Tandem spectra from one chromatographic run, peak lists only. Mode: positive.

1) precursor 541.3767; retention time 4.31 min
mz,intensity
481.1723,33
468.9678,35
440.0540,34
437.1804,29
434.2036,37
433.2081,33
402.2213,37
401.2012,36
374.1576,42
368.4464,36
367.6515,49
356.0482,35
355.0146,44
344.0870,27
339.0216,35
322.0459,33
309.1714,29
286.1910,41
284.1949,26
280.0990,36
279.0439,28
277.1836,29
274.1674,28
273.2041,113
272.2028,570
271.1893,310
270.1835,999
262.0303,34
259.0466,34
226.0775,28
225.1488,31
198.0873,26
172.0715,33
129.0416,25
119.0481,35
111.0906,28

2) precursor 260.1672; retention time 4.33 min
mz,intensity
260.1664,999
258.1502,148
252.9559,11
202.0882,33
201.0735,27
200.0757,10
192.0624,12
189.0753,54
188.0700,95
187.0596,37
186.0551,192
177.0667,14
176.0667,72
175.0627,503
174.0504,35
147.0671,78
146.0596,48

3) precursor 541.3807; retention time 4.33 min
mz,intensity
481.1795,21
480.4806,20
437.1705,29
352.8082,24
341.0196,22
339.9846,21
291.0313,29
287.1839,23
286.1811,60
285.2068,26
284.1996,23
273.2089,118
272.2000,672
271.1881,263
270.1856,999

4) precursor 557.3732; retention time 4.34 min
mz,intensity
464.9871,69
397.0733,47
341.0079,61
299.2108,64
290.2055,59
290.0426,78
289.1965,71
288.1931,384
287.1814,125
286.1832,918
285.1998,59
284.2080,100
273.2054,321
272.1994,629
271.1959,91
270.1852,999
245.0127,76
216.1076,51
213.0916,47
198.0918,66
197.1195,64
184.0714,66
181.0742,54
162.0463,56

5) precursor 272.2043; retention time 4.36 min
mz,intensity
272.2029,999
270.1863,371
198.0908,25
187.0943,16
186.0902,76
185.0828,197
184.0766,319
175.0644,14
173.0799,46
172.0763,225
168.0809,47
160.0728,69
159.0686,442
158.0578,18
130.0678,9

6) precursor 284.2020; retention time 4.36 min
mz,intensity
284.2025,395
254.1633,70
240.1414,129
226.1272,138
216.1063,155
214.0788,50
212.1094,180
210.0874,55
202.0880,72
199.0920,170
198.0924,999
188.0704,123
186.0584,138
185.0821,179
184.0756,774
183.0697,231
180.0782,99
176.0692,108
175.0659,230
174.0538,121
173.0853,62
172.0779,230
171.0655,84
170.0601,66
168.0797,57
162.0552,406
161.0821,77
160.0746,103
159.0688,583
158.0600,132
156.0808,173
146.0607,99
132.0752,73
130.0627,123
118.0625,78
115.0553,55

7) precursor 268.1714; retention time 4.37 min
mz,intensity
198.0896,74
186.0910,162
185.0832,603
184.0767,999
183.0676,27
173.0838,39
172.0768,200
170.0614,26
168.0803,154
160.0762,39
159.0672,395
158.0603,34

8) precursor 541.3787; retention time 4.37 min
mz,intensity
517.0153,21
443.2014,22
437.1835,24
337.0290,20
290.7484,29
288.1928,24
286.1862,23
273.2048,162
272.2009,950
271.1883,290
270.1843,999
186.0917,32
184.0712,26
169.1325,23

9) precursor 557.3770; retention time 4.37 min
mz,intensity
497.0232,75
482.1583,41
433.1944,43
396.1463,49
362.8515,56
355.0263,45
308.3647,79
300.1964,51
298.2129,51
295.1997,51
290.1997,40
289.1950,49
288.1954,470
287.1865,56
286.1791,606
285.1673,55
273.1995,184
272.2025,999
271.1877,216
270.1851,986
269.8727,26
255.2034,55
231.0981,66
224.8809,40
185.0928,38
174.1091,41
159.0740,51

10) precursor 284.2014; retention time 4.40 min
mz,intensity
284.2004,250
268.1714,80
258.1929,39
241.1471,68
240.1344,215
227.1235,48
226.1245,125
212.1078,179
202.0859,83
200.0714,40
199.0953,100
198.0915,999
197.0820,62
188.0711,140
187.0652,57
186.0598,284
185.0844,247
184.0756,757
183.0675,290
180.0798,46
176.0741,136
175.0648,161
174.0554,108
172.0762,313
171.0721,54
170.0631,71
168.0815,53
163.0568,40
162.0564,186
160.0774,125
159.0692,699
158.0614,230
156.0803,83
146.0582,72
130.0638,129
129.0686,42

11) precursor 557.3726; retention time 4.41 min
mz,intensity
498.1898,36
468.8438,32
456.1234,36
415.2357,20
404.2182,30
391.1515,23
356.0484,22
290.0536,23
289.1983,65
288.1987,387
287.1844,124
286.1822,706
285.2107,55
284.2024,50
274.1749,22
273.2146,82
272.2022,700
272.1061,20
271.1898,199
270.1876,999
270.0354,24
269.8679,22
263.9116,21
255.0205,27
229.0391,30
226.1255,39
220.9224,30
212.1066,28
199.0986,42
186.0866,29
185.0760,28
184.0715,29
172.0716,30

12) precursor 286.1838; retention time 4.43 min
mz,intensity
286.1821,999
268.1696,29
254.1527,20
240.1389,101
226.1231,62
213.1107,21
212.1074,76
202.0863,26
200.0940,22
199.0977,86
198.0916,514
196.0759,27
188.0719,89
187.0634,24
186.0756,63
185.0822,142
184.0756,435
183.0678,205
176.0698,42
175.0627,150
174.0548,43
173.0822,39
172.0756,161
171.0689,24
170.0643,24
168.0793,24
162.0561,173
160.0731,105
159.0681,470
158.0606,138
156.0787,43
147.0661,40
146.0584,42
145.0526,23
144.0448,41
130.0632,39

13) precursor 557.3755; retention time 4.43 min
mz,intensity
526.0842,25
520.8633,23
457.0081,28
439.1183,26
437.2236,32
416.2497,25
298.2082,45
295.9121,38
289.1927,21
288.1946,310
287.1850,144
286.1798,999
285.0490,32
284.2044,49
274.1817,72
273.2039,179
272.2001,709
271.1846,183
270.1873,622
226.1445,33
214.1255,25
198.0871,76
186.0866,43
184.0713,28
172.0797,26
162.0568,45
160.0601,47
146.0628,30

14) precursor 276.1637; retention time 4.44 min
mz,intensity
274.1823,999
273.2078,125
189.0788,60
188.0720,123
176.0629,42
175.0622,480
174.0607,20
160.0764,33
159.0687,26
148.0671,24
147.0654,46
146.0585,39

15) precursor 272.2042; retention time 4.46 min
mz,intensity
272.2035,999
270.1865,344
198.0902,38
188.0687,29
187.0946,11
186.0897,72
185.0833,193
184.0758,286
175.0633,60
174.0862,10
173.0824,39
172.0761,218
169.0836,11
168.0805,47
160.0719,77
159.0687,386
158.0589,16
147.0680,11
146.0599,16
145.0521,11
130.0649,9

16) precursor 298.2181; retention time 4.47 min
mz,intensity
298.2181,999
296.2032,97
280.8565,12
270.1921,11
245.0927,13
240.1381,11
213.1192,13
212.1170,25
211.0863,31
210.0935,22
201.1037,23
200.1016,20
199.0994,28
198.0907,31
196.0737,14
188.0693,28
186.0880,33
185.0844,32
184.0749,84
174.0919,14
173.0815,120
172.0754,236
170.9777,11
167.0746,14
165.0049,11
160.0704,38
159.0683,225
158.0657,32
147.0504,21
145.0748,11
132.0491,17
131.0694,13
130.0643,20

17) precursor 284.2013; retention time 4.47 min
mz,intensity
284.1999,980
268.1662,119
258.0521,63
240.1339,102
226.1225,306
215.0872,77
212.1014,150
202.0831,130
201.0708,72
200.0750,58
199.1001,145
198.0909,939
188.0707,252
187.0580,58
186.0560,697
185.0827,257
184.0739,909
183.0663,324
182.0875,94
176.0693,215
175.0634,695
174.0533,115
173.0798,68
172.0759,424
170.0612,89
166.0710,55
162.0542,180
160.0720,144
159.0683,999
158.0598,297
154.0575,55
147.0626,149
146.0573,160
145.0547,135
131.0475,55
91.0517,58

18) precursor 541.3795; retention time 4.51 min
mz,intensity
273.2075,85
272.2015,471
271.1918,236
270.1873,999
185.0816,26

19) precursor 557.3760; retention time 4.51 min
mz,intensity
527.1525,34
497.1375,32
437.1840,33
401.2249,24
380.2359,24
379.8259,25
363.2892,48
341.0080,35
300.2041,41
295.1891,49
288.1944,610
287.1875,37
287.0733,30
286.1830,160
285.2068,152
284.2013,315
275.2133,29
274.1675,39
273.2083,137
272.2016,805
271.1924,152
270.1865,999
263.1666,25
200.1019,28
186.0878,24
185.0774,129
160.0726,29
159.0742,25

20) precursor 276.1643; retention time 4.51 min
mz,intensity
274.1944,922
273.2060,999
272.2009,37
245.1326,23
216.1077,29
200.0716,24
189.0788,51
188.0726,233
186.0919,25
176.0661,128
175.0639,598
174.0792,57
173.0802,172
172.0772,124
162.0620,44
161.0761,183
160.0728,261
159.0683,170
148.0617,22
147.0703,84
146.0594,65
135.0695,21
132.0720,22

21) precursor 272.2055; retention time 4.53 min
mz,intensity
272.2053,999
270.1882,141
198.0926,7
186.0906,41
185.0832,82
184.0773,140
173.0821,49
172.0779,235
168.0805,22
160.0733,60
159.0702,322
158.0612,11
130.0661,8

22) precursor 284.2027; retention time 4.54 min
mz,intensity
284.2045,839
282.1942,77
277.0355,61
270.1824,61
255.1633,61
254.1664,83
228.1392,67
227.1183,61
216.0986,112
214.0864,67
212.1068,128
201.0881,64
200.0636,192
199.0977,93
198.0894,147
189.0778,216
188.0727,326
187.0571,147
186.0620,999
185.0888,83
184.0769,414
183.0748,77
175.0600,927
174.0843,85
173.0849,80
172.0766,91
170.0958,83
162.0579,96
160.0725,230
159.0655,705
158.0550,211
147.0554,85
146.0594,240
145.0480,211
132.0421,64
130.0647,128

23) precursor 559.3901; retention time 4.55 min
mz,intensity
289.1987,91
288.1972,539
273.2068,188
272.2013,999
271.1890,33
270.1862,284
159.0717,47

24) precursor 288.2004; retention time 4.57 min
mz,intensity
288.1996,999
286.1845,19
270.1869,19
228.1391,7
214.1222,16
200.1072,15
188.0719,19
187.0938,16
186.0916,141
176.0678,23
175.0642,66
173.0814,20
172.0770,86
163.0589,8
162.0558,105
160.0710,37
159.0693,352
158.0601,36
147.0677,11
146.0600,11
144.0462,7
130.0664,14

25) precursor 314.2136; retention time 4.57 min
mz,intensity
314.2127,999
312.1996,68
297.2103,61
296.2014,128
295.2881,36
289.0562,38
230.1263,30
224.1160,70
216.1011,138
214.1260,50
212.1068,114
211.0963,50
210.0896,62
199.1008,49
198.0903,85
189.0755,44
188.0693,146
186.0898,132
185.0814,52
184.0741,247
183.0735,47
180.0810,30
177.0680,38
176.0759,50
175.0644,138
174.0551,76
173.0888,38
172.0773,390
171.0782,31
163.0624,38
162.0515,114
160.0717,92
159.0690,526
158.0584,91
146.0591,47
130.0647,69

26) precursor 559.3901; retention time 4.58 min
mz,intensity
541.1408,44
517.2485,39
383.0132,69
381.1692,37
361.1909,35
299.2224,59
298.2199,37
294.1938,54
290.2060,39
289.1992,263
288.1986,999
286.2130,44
284.6838,61
274.1829,91
273.2063,317
272.2020,936
271.1882,135
270.1865,832
269.8368,44
263.1359,52
259.0779,70
186.1096,39
173.1269,54
172.0718,57
162.0547,59

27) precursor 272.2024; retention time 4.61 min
mz,intensity
272.2021,999
270.1864,216
244.1858,6
230.1114,8
212.1068,7
209.9771,7
201.0772,12
198.0874,15
196.0742,6
190.0871,7
189.0831,9
188.0700,22
187.0547,7
186.0805,43
185.0834,128
184.0772,217
182.1053,7
176.8198,7
176.0748,9
175.0647,50
174.0820,10
173.0832,23
172.0773,179
169.0867,7
168.0839,39
161.0744,7
160.0718,54
159.0696,303
158.0670,13
156.0779,6
155.0673,8
147.0663,7
146.0631,8
130.0622,11
129.0780,9
89.0440,7

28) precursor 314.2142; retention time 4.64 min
mz,intensity
314.2125,999
305.2502,17
297.2013,25
296.2050,51
230.1137,20
216.1030,67
212.1072,48
210.0914,47
209.0851,17
202.0837,28
200.0972,28
199.0973,37
198.0901,58
197.0928,21
196.0780,50
189.0763,18
188.0711,67
186.0878,79
185.0829,29
184.0766,129
183.0702,40
177.0407,24
176.0720,33
175.0643,124
174.0552,40
173.0823,53
172.0746,266
162.0560,168
161.0753,34
160.0739,157
159.0690,424
158.0591,84
146.0588,37
145.0564,22
144.0490,17
130.0646,30

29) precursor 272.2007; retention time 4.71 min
mz,intensity
272.1999,999
270.3185,32
270.1867,294
214.1165,26
201.0907,18
200.0570,37
199.0947,50
198.1006,13
189.0777,22
188.0675,26
186.0596,185
185.0835,180
184.0764,151
183.0698,26
176.0661,33
175.0651,125
173.0840,37
172.0770,193
168.0817,40
161.0743,26
160.0721,149
159.0669,382
147.0710,32
146.0630,29
132.0494,27
130.0678,26

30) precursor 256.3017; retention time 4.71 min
mz,intensity
256.2997,999
188.0648,106
187.0672,58
186.0517,117
175.0583,99
160.0727,67
159.0502,58
146.0612,147

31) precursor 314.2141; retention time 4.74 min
mz,intensity
314.2127,999
312.2017,66
297.2031,24
296.2052,93
230.1152,32
226.1214,24
224.1078,24
216.1049,41
215.1438,16
213.1021,20
212.1062,59
210.0957,40
202.0869,50
198.0924,104
197.0780,26
196.0754,63
189.0743,17
188.0714,87
186.0879,65
185.0838,52
184.0741,181
183.0656,22
176.0696,63
175.0640,120
174.0575,30
173.0791,29
172.0762,277
163.0507,19
162.0554,145
160.0729,103
159.0670,464
158.0602,81
155.0722,20
146.0600,16
142.0619,21
132.0432,33

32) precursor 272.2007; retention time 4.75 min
mz,intensity
272.2012,999
270.1852,506
224.0982,49
216.0985,39
200.0660,44
198.0875,37
189.0689,68
187.0498,47
186.0568,179
185.0818,170
184.0753,154
176.0746,58
175.0602,203
173.0849,35
172.0800,221
168.0900,65
160.0783,210
159.0674,379
147.0662,93
146.0707,51

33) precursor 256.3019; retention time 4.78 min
mz,intensity
256.3005,999
242.0585,34
202.0915,36
189.0863,30
186.0548,141
185.0499,33
181.0486,37
175.0667,54
174.0588,28
173.0176,46
172.0799,38
146.0629,30

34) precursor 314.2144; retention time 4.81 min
mz,intensity
314.2117,999
312.2278,57
296.2018,30
268.1739,15
263.1125,16
244.1329,17
240.1431,15
230.1192,17
226.1218,17
221.1085,16
216.1003,41
212.1084,21
211.1097,13
210.0954,21
200.1066,15
198.0930,89
196.0789,30
189.0735,29
188.0698,96
185.0816,69
184.0755,122
183.0710,33
176.0708,34
175.0623,169
174.0543,40
173.0892,45
172.0766,189
162.0545,126
160.0685,42
159.0684,300
158.0581,74
147.1819,14
147.0649,27
146.0612,19
130.0717,12
111.0206,16

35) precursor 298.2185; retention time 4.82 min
mz,intensity
298.2175,999
296.2027,222
278.1075,16
236.0860,14
235.0783,21
228.1330,19
212.1025,18
211.1033,22
211.0308,15
210.0919,84
200.1107,15
199.0931,30
198.0931,62
197.0811,16
196.0719,35
186.0872,59
186.0048,19
185.0800,62
184.0754,114
183.0746,50
182.0934,19
176.0699,14
175.0574,43
174.0503,15
173.0837,63
172.0776,297
160.0695,23
159.0694,375
158.0627,43
154.0655,22
147.0582,15
146.0598,26
144.0438,13
130.0790,12
129.0270,22
112.0195,17

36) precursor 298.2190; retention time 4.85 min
mz,intensity
298.2164,999
296.1998,88
254.2775,17
245.1022,14
242.1573,12
234.9316,11
228.1521,16
213.1163,14
212.1062,11
211.1035,33
210.0927,44
202.1173,11
199.0930,12
198.0890,36
197.0835,11
196.0826,13
189.0959,15
188.0706,26
187.0929,40
186.0863,90
185.0856,150
184.0759,194
183.0694,21
175.0602,39
173.0864,37
172.0744,263
170.0621,12
169.0744,18
168.0797,32
161.0762,10
160.0793,29
159.0694,235
158.0592,32
156.0815,11
147.0658,29
144.0743,13

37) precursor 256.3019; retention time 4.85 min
mz,intensity
256.2991,999
200.0746,85
186.0580,294
185.0757,94
175.0579,63
146.0549,72

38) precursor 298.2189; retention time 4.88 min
mz,intensity
298.2158,999
296.2097,31
267.9131,10
256.2023,11
247.8343,13
228.1426,9
226.1157,13
225.1200,19
214.0882,13
212.0901,16
211.0997,16
210.0973,62
200.1063,22
199.0952,42
198.0937,42
197.0926,12
192.0603,13
188.0795,14
186.8577,12
186.0883,114
185.0830,115
184.0763,298
183.0721,39
176.0799,15
175.0777,19
173.0795,79
172.0741,326
168.0802,59
165.0869,12
161.0692,14
160.0740,41
159.0680,381
158.0633,10
156.0736,13
146.0628,16
145.0186,18

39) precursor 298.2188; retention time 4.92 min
mz,intensity
298.2180,999
296.2021,80
279.0120,7
268.1116,7
254.1592,7
252.1378,7
231.8646,8
225.1148,7
224.1040,10
214.1230,7
211.1030,32
210.0888,54
200.1131,10
199.0958,16
198.0897,34
197.0855,24
196.0756,35
188.0797,10
186.0883,74
185.0815,126
184.0758,275
183.0678,59
175.0641,18
173.0836,40
172.0763,112
168.0796,36
161.0742,10
160.0765,17
159.0681,254
158.0616,21
154.0633,11
147.0780,10
146.0540,19
145.0530,16
143.0893,7
105.0318,9

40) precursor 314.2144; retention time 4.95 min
mz,intensity
314.2117,999
312.2300,112
298.2205,19
297.2149,17
273.2076,13
269.1769,14
254.1532,24
240.1364,21
228.1329,16
226.1240,28
214.1212,15
212.1066,45
202.0909,35
200.0759,15
199.0947,19
198.0906,155
188.0687,151
187.0847,29
186.0796,23
185.0832,61
184.0754,103
183.0694,68
176.0682,54
175.0615,169
174.0593,66
173.0822,21
172.0749,80
162.0559,69
160.0711,40
159.0686,216
158.0566,32
147.0705,18
146.0590,60
132.0418,15
116.0590,15
104.0509,16

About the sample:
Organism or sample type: Pseudomonas aeruginosa
Acquired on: microTOF LC
Extract: ethyl acetate/methanol
Genotype: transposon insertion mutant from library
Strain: PA14
Dataset: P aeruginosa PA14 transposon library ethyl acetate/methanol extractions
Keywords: proteomics
Repository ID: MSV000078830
